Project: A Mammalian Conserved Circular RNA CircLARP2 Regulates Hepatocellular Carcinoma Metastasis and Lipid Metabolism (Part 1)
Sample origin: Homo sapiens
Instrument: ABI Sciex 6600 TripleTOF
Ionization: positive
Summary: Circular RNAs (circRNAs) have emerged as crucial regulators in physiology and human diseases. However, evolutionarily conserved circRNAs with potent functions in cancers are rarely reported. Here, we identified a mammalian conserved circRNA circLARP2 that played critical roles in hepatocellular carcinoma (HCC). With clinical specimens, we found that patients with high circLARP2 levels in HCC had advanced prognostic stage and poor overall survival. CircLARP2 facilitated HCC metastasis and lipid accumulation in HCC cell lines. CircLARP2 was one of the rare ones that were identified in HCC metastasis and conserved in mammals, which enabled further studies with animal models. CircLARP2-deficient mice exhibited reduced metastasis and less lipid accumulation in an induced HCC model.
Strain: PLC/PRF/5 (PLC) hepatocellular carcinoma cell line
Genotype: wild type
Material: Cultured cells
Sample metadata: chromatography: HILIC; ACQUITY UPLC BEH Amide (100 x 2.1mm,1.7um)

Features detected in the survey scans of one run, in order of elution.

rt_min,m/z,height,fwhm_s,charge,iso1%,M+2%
0.65,284.329,1.4e4,6,1,21,-
0.65,273.424,1.3e4,4,-,-,-
0.65,334.293,7.7e3,6,-,-,-
0.65,701.554,6.9e3,5,-,-,-
0.65,309.327,4.0e3,4,-,-,-
0.65,550.344,2.7e3,3,-,-,-
0.65,290.139,2.7e3,7,-,-,-
0.65,376.339,2.5e3,7,-,-,-
0.66,381.297,1.0e4,5,1,15,-
0.66,726.553,6.0e3,4,-,-,-
0.66,242.284,5.7e3,3,-,-,-
0.66,675.539,5.0e3,3,-,-,-
0.66,696.432,2.1e3,3,-,-,-
0.66,82.912,1.9e3,31,-,-,-
0.67,353.268,4.1e3,6,-,-,-
0.67,473.315,4.1e3,9,-,-,-
0.67,417.033,2.9e3,3,-,-,-
0.67,332.283,2.7e3,7,-,-,-
0.67,225.136,2.5e3,3,-,-,-
0.67,610.187,2.3e3,7,-,-,-
0.67,273.262,2.2e3,10,-,-,-
0.67,689.554,2.2e3,7,-,-,-
0.67,272.293,2.0e3,5,-,-,-
0.68,284.290,8.6e3,6,-,-,-
0.68,455.331,7.9e3,10,1,47,-
0.68,801.550,6.7e3,8,-,-,-
0.68,360.977,6.0e3,11,1,30,-
0.68,281.266,3.8e3,6,-,-,-
0.68,230.250,3.8e3,6,-,-,-
0.68,312.326,3.1e3,18,-,-,-
0.68,652.408,2.6e3,7,-,-,-
0.68,133.102,2.5e3,10,-,-,-
0.68,132.102,2.4e3,3,-,-,-
0.68,482.404,2.3e3,10,-,-,-
0.68,294.239,2.3e3,10,-,-,-
0.68,153.090,2.1e3,5,-,-,-
0.68,512.499,1.8e3,10,-,-,-
0.69,387.307,9.7e3,7,1,32,-
0.69,427.300,4.6e3,11,-,-,-
0.69,336.324,4.5e3,6,1,27,-
0.69,100.075,4.3e3,18,-,-,-
0.69,226.012,3.5e3,5,-,-,-
0.69,352.324,3.3e3,6,-,-,-
0.69,230.245,3.2e3,16,-,-,-
0.69,672.521,2.5e3,3,-,-,-
0.69,95.084,2.4e3,5,-,-,-
0.69,433.352,2.3e3,5,-,-,-
0.69,241.084,2.0e3,11,-,-,-
0.69,125.094,2.0e3,17,-,-,-
0.70,203.086,5.2e3,11,-,-,-
0.70,189.110,3.1e3,7,-,-,-
0.70,658.504,2.9e3,5,-,-,-
0.70,220.114,2.9e3,8,-,-,-
0.70,180.101,2.5e3,9,-,-,-
0.70,249.255,2.3e3,14,-,-,-
0.70,256.298,2.0e3,10,-,-,-
0.70,487.296,1.9e3,6,-,-,-
0.71,156.137,3.9e3,7,-,-,-
0.71,564.355,3.3e3,12,-,-,-
0.71,281.294,2.9e3,12,-,-,-
0.71,659.507,2.1e3,3,-,-,-
0.71,142.120,2.1e3,7,-,-,-
0.71,254.245,2.0e3,10,-,-,-
0.71,316.279,1.9e3,7,-,-,-
0.73,354.331,2.9e3,6,-,-,-
0.73,435.391,2.5e3,5,-,-,-
0.73,193.159,2.4e3,9,-,-,-
0.74,520.329,4.4e3,14,-,-,-
0.74,307.227,3.6e3,3,-,-,-
0.74,702.533,3.5e3,4,-,-,-
0.74,503.311,1.9e3,6,-,-,-
0.74,688.516,1.9e3,3,-,-,-
0.75,196.096,1.5e4,5,1,12,-
0.75,107.048,1.3e4,18,-,-,-
0.75,179.070,9.3e3,3,-,-,-
0.75,136.074,8.5e3,4,-,-,-
0.75,281.194,6.0e3,4,-,-,-
0.75,300.287,5.3e3,13,-,-,-
0.75,258.277,3.1e3,10,-,-,-
0.75,119.049,2.0e3,4,-,-,-
0.75,802.552,1.8e3,6,-,-,-
0.76,432.276,7.3e3,16,-,-,-
0.76,137.058,5.1e3,6,-,-,-
0.76,172.095,3.4e3,8,-,-,-
0.76,191.081,2.3e3,14,-,-,-
0.76,91.053,2.1e3,4,-,-,-
0.77,357.353,1.3e4,3,-,-,-
0.77,114.091,1.2e4,12,-,-,-
0.77,74.024,4.7e3,8,-,-,-
0.77,300.292,4.6e3,8,-,-,-
0.77,146.058,4.4e3,10,-,-,-
0.77,289.291,3.7e3,10,-,-,-
0.77,360.373,3.6e3,7,-,-,-
0.77,325.220,2.9e3,3,-,-,-
0.77,790.581,2.1e3,4,-,-,-
0.77,214.252,2.0e3,10,-,-,-
0.77,796.522,1.9e3,17,1,77,-
0.78,404.340,2.6e3,6,-,-,-
0.78,174.076,2.1e3,14,-,-,-
0.80,257.221,4.0e3,4,-,-,-
0.80,129.102,1.9e3,15,-,-,-
0.81,315.107,4.7e3,5,-,-,-
0.81,220.107,2.2e3,6,-,-,-
0.82,132.044,6.7e3,24,-,-,-
0.82,104.071,6.3e3,5,-,-,-
0.82,157.075,5.8e3,55,-,-,-
0.82,270.316,2.9e3,15,-,-,-
0.82,347.228,2.3e3,3,-,-,-
0.82,618.363,2.1e3,12,1,63,-
0.82,241.087,2.0e3,6,-,-,-
0.82,174.055,1.9e3,10,-,-,-
0.83,325.250,6.5e3,6,1,29,-
0.83,86.060,3.9e3,6,-,-,-
0.83,372.346,2.8e3,8,-,-,-
0.83,389.255,2.3e3,10,-,-,-
0.83,136.021,2.0e3,7,-,-,-
0.84,84.043,8.6e3,10,-,-,-
0.84,231.119,3.5e3,9,1,21,-
0.84,344.313,2.8e3,6,-,-,-
0.85,304.308,1.1e4,5,1,15,-
0.85,209.138,4.2e3,12,-,-,-
0.85,142.123,2.5e3,11,-,-,-
0.87,156.068,2.5e3,16,-,-,-
0.88,221.089,6.2e3,7,-,-,-
0.88,150.054,5.0e3,10,-,-,-
0.88,347.333,4.9e3,9,-,-,-
0.88,272.258,3.1e3,13,-,-,-
0.88,301.369,2.5e3,13,-,-,-
0.88,233.150,2.1e3,10,-,-,-
0.89,63.997,7.5e3,7,-,-,-
0.89,90.054,6.8e3,7,-,-,-
0.89,306.263,3.9e3,10,-,-,-
0.89,415.336,3.3e3,6,-,-,-
0.90,314.341,2.9e3,18,-,-,-
0.90,152.071,2.5e3,13,-,-,-
0.90,339.284,2.4e3,9,-,-,-
0.90,336.322,2.3e3,6,-,-,-
0.90,301.201,1.9e3,8,-,-,-
0.91,273.427,7.9e3,5,-,-,-
0.91,279.157,3.9e3,21,1,18,-
0.91,363.326,3.7e3,5,-,-,-
0.91,111.091,3.6e3,38,-,-,-
0.91,358.242,1.9e3,9,-,-,-
0.92,263.240,2.7e3,10,-,-,-
0.92,359.310,2.5e3,4,-,-,-
0.92,275.083,1.9e3,4,-,-,-
0.93,253.162,4.1e3,17,-,-,-
0.93,108.055,2.7e3,16,-,-,-
0.93,233.147,2.4e3,11,-,-,-
0.93,220.110,2.0e3,5,-,-,-
0.94,270.313,2.8e3,17,-,-,-
0.94,288.250,2.1e3,9,-,-,-
0.95,415.248,3.4e3,9,-,-,-
0.95,139.112,3.3e3,18,-,-,-
0.95,389.253,2.7e3,3,-,-,-
0.95,610.179,2.4e3,24,-,-,-
0.97,231.096,5.1e3,10,-,-,-
0.97,263.237,2.2e3,5,-,-,-
0.98,286.309,1.2e4,13,1,32,-
0.98,432.281,7.2e3,10,-,-,-
0.98,242.281,3.4e3,10,-,-,-
0.98,136.073,2.6e3,4,-,-,-
0.98,191.079,2.5e3,5,-,-,-
0.98,675.542,2.0e3,9,1,55,-
0.98,116.052,2.0e3,13,-,-,-
0.99,72.044,3.6e3,22,-,-,-
0.99,349.180,3.6e3,11,-,-,-
0.99,89.059,3.4e3,9,-,-,-
0.99,347.161,2.5e3,26,-,-,-
0.99,320.304,2.4e3,10,-,-,-
0.99,701.556,2.4e3,9,-,-,-
0.99,359.315,2.4e3,7,-,-,-
0.99,265.107,1.9e3,11,-,-,-
0.99,79.038,1.9e3,5,-,-,-
1.00,78.033,1.4e4,8,-,-,-
1.00,96.044,8.7e3,7,-,-,-
1.00,106.027,6.7e3,7,-,-,-
1.00,105.043,4.2e3,7,-,-,-
1.00,165.053,3.0e3,3,-,-,-
1.00,526.427,2.3e3,30,-,-,-
1.00,246.156,2.1e3,6,-,-,-
1.00,381.291,2.0e3,5,1,33,-
1.01,195.123,1.5e4,11,1,13,-
1.01,122.679,9.3e3,7,-,-,-
1.01,151.096,5.8e3,11,-,-,-
1.01,367.128,5.8e3,22,1,33,-
1.01,758.569,3.9e3,7,-,-,-
1.01,265.068,3.0e3,8,-,-,-
1.01,446.292,3.0e3,6,-,-,-
1.01,147.076,2.6e3,9,-,-,-
1.01,166.123,2.4e3,6,-,-,-
1.01,147.052,2.1e3,16,-,-,-
1.01,220.107,1.9e3,21,-,-,-
1.01,287.315,1.8e3,9,-,-,-
1.02,223.139,1.0e4,7,1,11,-
1.02,192.158,9.0e3,12,-,-,-
1.02,782.563,3.8e3,15,-,-,-
1.02,191.083,3.6e3,6,-,-,-
1.02,89.070,3.3e3,28,-,-,-
1.02,105.046,2.8e3,9,-,-,-
1.02,358.974,2.7e3,4,-,-,-
1.02,156.066,2.4e3,10,-,-,-
1.02,292.274,2.1e3,8,-,-,-
1.02,182.093,2.0e3,5,-,-,-
1.02,203.081,1.9e3,25,-,-,-
1.03,133.085,1.0e4,23,-,-,-
1.03,149.022,6.3e3,23,1,10,-
1.03,85.909,2.8e3,15,-,-,-
1.03,77.012,2.1e3,3,-,-,-
1.03,279.160,1.9e3,5,-,-,-
1.04,177.110,6.1e3,10,-,-,-
1.04,146.060,5.1e3,23,-,-,-
1.04,257.100,3.5e3,9,-,-,-
1.04,284.328,1.8e3,10,-,-,-
1.05,387.263,3.3e3,25,-,-,-
1.05,342.303,2.4e3,5,-,-,-
1.06,513.533,2.4e3,10,-,-,-
1.08,184.131,1.0e4,11,1,16,-
1.08,277.104,2.9e3,17,-,-,-
1.08,334.292,2.5e3,19,-,-,-
1.08,246.148,2.0e3,5,-,-,-
1.09,60.044,7.6e3,15,-,-,-
1.09,223.143,5.8e3,15,-,-,-
1.11,256.175,4.3e3,15,-,-,-
1.11,485.504,2.8e3,15,-,-,-
1.11,415.250,2.0e3,6,-,-,-
1.11,219.132,1.8e3,8,-,-,-
1.12,261.130,1.5e4,14,1,16,-
1.12,177.112,6.0e3,16,-,-,-
1.12,354.334,3.5e3,11,-,-,-
1.12,485.499,2.7e3,17,-,-,-
1.13,402.390,3.4e3,9,-,-,-
1.13,334.298,2.6e3,9,-,-,-
1.13,176.090,2.0e3,5,-,-,-
1.14,258.279,1.6e4,13,-,-,-
1.14,170.070,2.0e3,9,-,-,-
1.15,404.336,3.7e3,7,1,37,29
1.15,125.070,2.9e3,11,-,-,-
1.16,108.056,3.4e3,18,-,-,-
1.16,400.372,2.0e3,7,-,-,-
1.16,98.023,2.0e3,7,-,-,-
1.18,356.067,6.7e3,7,-,-,-
1.18,285.095,4.2e3,9,-,-,-
1.18,329.316,2.9e3,6,-,-,-
1.18,207.123,2.6e3,17,-,-,-
1.18,147.053,2.5e3,6,-,-,-
1.18,189.112,1.9e3,28,-,-,-
1.19,374.361,1.3e4,15,1,25,-
1.19,173.070,7.8e3,30,-,-,-
1.19,536.161,2.4e3,14,-,-,-
1.19,370.402,2.0e3,4,-,-,-
1.20,301.372,5.1e3,7,-,-,-
1.20,284.292,4.2e3,4,-,-,-
1.20,321.128,4.1e3,16,-,-,-
1.20,115.050,2.0e3,9,-,-,-
1.20,81.044,1.9e3,8,-,-,-
1.20,270.279,1.9e3,38,-,-,-
1.21,221.093,4.9e3,16,-,-,-
1.21,230.245,3.8e3,18,-,-,-
1.21,259.280,3.0e3,19,-,-,-
1.22,218.092,1.1e4,72,-,-,-
1.22,205.084,3.5e3,43,-,-,-
1.22,324.289,2.6e3,10,-,-,-
1.22,365.153,2.0e3,8,-,-,-
1.23,94.066,2.7e3,4,-,-,-
1.23,328.234,2.0e3,9,-,-,-
1.23,221.135,1.9e3,16,-,-,-
1.24,288.286,1.5e4,5,-,-,-
1.24,158.059,6.6e3,76,-,-,-
1.24,301.208,5.6e3,14,-,-,-
1.24,68.049,4.3e3,6,-,-,-
1.24,248.250,3.9e3,12,-,-,-
1.24,415.254,3.3e3,9,-,-,-
1.25,246.151,7.3e3,13,-,-,-
1.25,356.064,6.8e3,29,-,-,-
1.25,433.284,3.5e3,11,-,-,-
1.25,329.207,2.6e3,4,-,-,-
1.25,108.052,2.4e3,5,-,-,-
1.26,390.357,5.6e3,6,-,-,-
1.26,195.124,3.6e3,10,-,-,-
1.26,81.032,3.6e3,6,-,-,-
1.26,284.092,1.9e3,13,-,-,-
1.27,256.262,1.1e4,12,-,-,-
1.27,349.179,6.7e3,10,-,-,-
1.27,263.236,3.5e3,8,-,-,-
1.27,329.111,3.4e3,67,-,-,-
1.27,610.183,2.8e3,21,-,-,-
1.27,357.073,2.2e3,3,-,-,-
1.27,537.163,1.9e3,8,-,-,-
1.28,273.427,1.4e4,9,-,-,-
1.28,760.574,1.0e4,4,-,-,-
1.28,296.254,9.3e3,8,1,23,-
1.28,372.232,4.0e3,8,-,-,-
1.28,219.095,3.3e3,17,-,-,-
1.28,612.177,2.3e3,4,-,-,-
1.28,372.345,2.3e3,8,-,-,-
1.28,176.087,2.1e3,6,-,-,-
1.29,71.068,4.2e3,16,-,-,-
1.29,191.080,3.8e3,5,-,-,-
1.29,787.595,3.6e3,10,-,-,-
1.29,136.061,2.7e3,33,-,-,-
1.29,272.260,2.5e3,11,-,-,-
1.29,346.233,2.5e3,8,-,-,-
1.29,207.125,2.4e3,10,-,-,-
1.29,241.087,2.0e3,18,-,-,-
1.31,211.105,7.2e3,10,-,-,-
1.31,704.580,6.0e3,4,-,-,-
1.31,184.072,5.1e3,23,-,-,-
1.31,68.050,2.8e3,14,-,-,-
1.32,230.249,7.3e3,6,-,-,-
1.32,226.182,3.4e3,5,-,-,-
1.33,303.169,2.4e3,12,-,-,-
1.33,782.570,2.3e3,6,-,-,-
1.33,174.079,2.1e3,11,-,-,-
1.33,357.063,2.0e3,21,-,-,-
1.34,131.068,3.1e3,58,-,-,-
1.34,375.362,2.1e3,12,-,-,-
1.34,116.054,2.1e3,8,-,-,-
1.34,129.687,2.0e3,10,-,-,-
1.35,389.252,9.5e3,8,-,-,-
1.35,260.257,3.5e3,6,-,-,-
1.35,219.075,2.7e3,58,-,-,-
1.35,536.159,2.5e3,11,-,-,-
1.35,82.913,2.4e3,26,-,-,-
1.35,132.090,2.4e3,11,-,-,-
1.35,139.111,2.2e3,18,-,-,-
1.35,329.207,2.2e3,9,-,-,-
1.35,783.564,2.1e3,10,-,-,-
1.35,227.174,2.0e3,6,-,-,-
1.35,240.155,2.0e3,6,-,-,-
1.35,808.573,1.9e3,4,1,50,-
1.36,275.082,2.3e3,9,-,-,-
1.36,317.320,2.0e3,10,-,-,-
1.37,347.334,6.1e3,7,1,25,-
1.37,285.098,3.6e3,5,-,-,-
1.37,146.059,3.4e3,42,-,-,-
1.37,192.160,3.3e3,9,-,-,-
1.37,459.274,2.0e3,8,-,-,-
1.37,83.060,2.0e3,63,-,-,-
1.37,482.402,1.9e3,21,-,-,-
1.39,349.183,8.2e3,10,1,20,-
1.39,365.154,4.0e3,8,1,16,-
1.39,341.302,2.0e3,12,-,-,-
1.39,148.059,1.9e3,10,-,-,-
1.39,320.308,1.9e3,5,-,-,-
1.40,173.070,6.6e3,60,-,-,-
1.40,245.482,3.4e3,12,-,-,-
1.40,303.174,2.0e3,4,-,-,-
1.41,81.034,3.5e3,9,-,-,-
1.41,126.064,2.2e3,11,-,-,-
1.41,312.362,2.1e3,9,-,-,-
1.44,225.083,4.1e3,11,-,-,-
1.44,207.123,3.7e3,46,-,-,-
1.44,147.054,2.7e3,53,-,-,-
1.44,149.070,1.9e3,30,-,-,-
1.46,291.271,1.3e4,32,-,-,-
1.46,168.064,7.0e3,14,-,-,-
1.46,285.096,4.7e3,15,-,-,-
1.46,244.260,3.2e3,4,-,-,-
1.46,129.065,2.3e3,11,-,-,-
1.46,399.024,2.1e3,22,-,-,-
1.47,150.054,1.3e4,25,-,-,-
1.47,334.294,6.0e3,9,1,24,-
1.47,147.076,5.5e3,15,-,-,-
1.47,60.044,4.1e3,15,-,-,-
1.47,108.054,3.5e3,50,-,-,-
1.47,288.255,3.0e3,6,-,-,-
1.47,300.287,1.9e3,13,-,-,-
1.50,368.132,2.3e3,22,-,-,-
1.51,149.023,5.0e3,84,1,11,-
1.51,393.208,4.6e3,14,1,19,-
1.54,191.080,2.4e3,51,-,-,-
1.55,314.089,4.0e3,8,1,30,-
1.55,409.180,2.1e3,25,-,-,-
1.57,250.092,6.8e3,16,1,19,-
1.59,406.351,3.4e3,8,1,24,-
1.59,297.174,3.2e3,9,-,-,-
1.59,788.602,2.2e3,7,-,-,-
1.62,477.305,3.4e3,12,1,26,-
1.62,279.157,2.6e3,55,-,-,-
1.62,310.312,2.3e3,12,-,-,-
1.62,541.563,2.1e3,10,1,38,-
1.62,189.112,2.0e3,39,-,-,-
1.62,220.107,1.9e3,34,-,-,-
1.63,415.252,9.5e3,14,1,26,-
1.63,513.530,5.0e3,5,1,32,-
1.64,163.042,4.9e3,16,-,-,-
1.65,306.263,1.4e4,11,1,20,-
1.65,485.501,9.2e3,7,1,35,-
1.65,288.251,2.7e3,34,-,-,-
1.65,119.034,2.7e3,17,-,-,-
1.65,320.077,2.2e3,12,-,-,-
1.65,381.115,2.1e3,9,-,-,-
1.66,61.039,1.5e4,10,-,-,-
1.66,344.260,4.1e3,26,-,-,-
1.66,437.232,3.0e3,9,1,24,-
1.66,270.315,2.8e3,6,1,26,-
1.66,314.338,2.3e3,6,-,-,-
1.66,183.076,2.2e3,28,-,-,-
1.66,265.266,2.1e3,11,2,34,-
